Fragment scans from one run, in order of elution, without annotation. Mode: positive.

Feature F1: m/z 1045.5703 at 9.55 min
280.709 [5]
409.306 [4]
499.866 [4]
567.805 [4]
771.434 [14]
825.613 [4]
977.537 [5]
995.526 [16]
1013.541 [100]
1045.585 [21]

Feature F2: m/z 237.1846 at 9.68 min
195.116 [1]
237.184 [100]

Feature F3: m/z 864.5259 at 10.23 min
67.968 [28]
105.069 [100]
117.059 [29]
251.142 [44]
293.933 [26]
311.829 [29]
371.449 [26]
561.669 [28]
607.394 [29]
664.511 [27]

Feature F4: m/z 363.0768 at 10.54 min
348.053 [1]
363.077 [100]

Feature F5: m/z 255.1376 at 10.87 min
183.018 [1]
237.127 [1]
255.137 [100]

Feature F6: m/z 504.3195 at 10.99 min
82.878 [41]
167.055 [70]
213.127 [45]
216.177 [42]
300.061 [71]
338.744 [42]
343.306 [40]
347.292 [48]
479.412 [43]
504.315 [100]

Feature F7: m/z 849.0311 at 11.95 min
488.961 [5]
503.968 [11]
504.968 [59]
505.967 [15]
506.967 [100]
527.983 [16]
528.986 [4]
529.985 [19]
801.104 [3]
849.027 [57]

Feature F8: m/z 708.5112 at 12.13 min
55.029 [3]
439.200 [7]
495.264 [81]
551.252 [2]
551.326 [100]
607.389 [39]
663.458 [7]

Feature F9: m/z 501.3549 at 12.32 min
75.875 [5]
130.824 [5]
146.124 [5]
162.888 [6]
174.829 [5]
235.147 [5]
259.097 [6]
272.924 [6]
385.177 [40]
501.356 [100]

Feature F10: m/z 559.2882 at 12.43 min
439.338 [2]
479.330 [1]
559.287 [100]

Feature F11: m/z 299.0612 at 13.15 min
55.075 [3]
69.928 [4]
79.091 [4]
97.908 [3]
116.915 [4]
117.096 [4]
238.863 [3]
264.244 [4]
269.789 [3]
282.278 [100]

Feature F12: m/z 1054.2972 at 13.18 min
167.055 [63]
225.041 [32]
239.094 [94]
240.095 [24]
299.060 [100]
300.061 [40]
355.067 [53]
356.070 [27]
359.027 [72]
360.028 [33]

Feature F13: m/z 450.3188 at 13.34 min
50.035 [5]
111.909 [3]
170.157 [3]
226.940 [4]
233.785 [3]
358.306 [19]
360.323 [96]
376.323 [4]
404.311 [10]
450.318 [100]

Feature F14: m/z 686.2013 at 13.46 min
91.057 [42]
167.055 [38]
225.042 [27]
239.094 [50]
299.060 [18]
355.069 [22]
357.067 [30]
359.027 [93]
360.028 [52]
361.025 [100]

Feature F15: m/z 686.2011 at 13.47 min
91.057 [41]
167.055 [39]
225.043 [24]
239.094 [46]
299.061 [21]
355.069 [23]
357.067 [30]
359.027 [89]
360.027 [49]
361.025 [100]

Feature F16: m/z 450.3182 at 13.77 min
59.017 [2]
64.005 [3]
88.935 [3]
134.127 [3]
325.184 [3]
358.305 [24]
360.322 [100]
404.316 [10]
450.317 [67]

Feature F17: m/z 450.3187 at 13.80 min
50.035 [4]
56.069 [3]
115.945 [2]
187.024 [2]
216.014 [2]
351.208 [2]
358.306 [24]
360.322 [100]
404.314 [7]
450.317 [99]

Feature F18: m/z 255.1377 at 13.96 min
193.947 [3]
209.890 [5]
218.868 [4]
221.941 [12]
225.886 [4]
226.893 [6]
236.878 [3]
244.957 [5]
249.936 [29]
255.139 [100]

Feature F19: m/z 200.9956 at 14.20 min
131.974 [40]
136.953 [27]
149.984 [73]
159.969 [37]
173.000 [27]
173.096 [37]
177.070 [74]
177.957 [28]
177.979 [100]
200.995 [39]

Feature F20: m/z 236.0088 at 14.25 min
52.049 [45]
160.833 [55]
161.877 [48]
176.070 [48]
190.086 [86]
190.131 [52]
194.082 [91]
208.097 [75]
218.081 [91]
218.118 [100]

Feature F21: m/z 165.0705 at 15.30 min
109.064 [1]
119.085 [1]
123.044 [1]
123.080 [1]
137.059 [2]
137.096 [2]
141.065 [1]
147.044 [1]
147.080 [2]
165.069 [100]

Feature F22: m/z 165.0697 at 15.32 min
105.069 [1]
109.065 [1]
119.049 [1]
119.085 [1]
123.080 [1]
137.059 [2]
137.095 [2]
141.065 [1]
147.080 [1]
165.069 [100]

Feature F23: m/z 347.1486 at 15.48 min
241.123 [20]
255.138 [17]
259.133 [19]
273.112 [20]
283.134 [21]
287.165 [17]
301.109 [17]
301.144 [34]
329.140 [29]
347.150 [100]

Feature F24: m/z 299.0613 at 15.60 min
211.112 [71]
225.091 [61]
239.106 [74]
239.143 [100]
253.085 [66]
253.123 [97]
257.118 [61]
271.133 [61]
281.118 [77]
281.152 [58]

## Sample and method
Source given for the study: environmental samples
Mass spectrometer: LTQ Orbitrap Elite
Study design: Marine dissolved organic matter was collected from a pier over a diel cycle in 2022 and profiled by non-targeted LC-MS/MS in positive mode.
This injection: setting: coastal pier, diel sampling; method: positive mode DDA LC-MS/MS, LTQ Orbitrap Elite; extract: PPL solid-phase extraction; material: seawater dissolved organic matter
Project: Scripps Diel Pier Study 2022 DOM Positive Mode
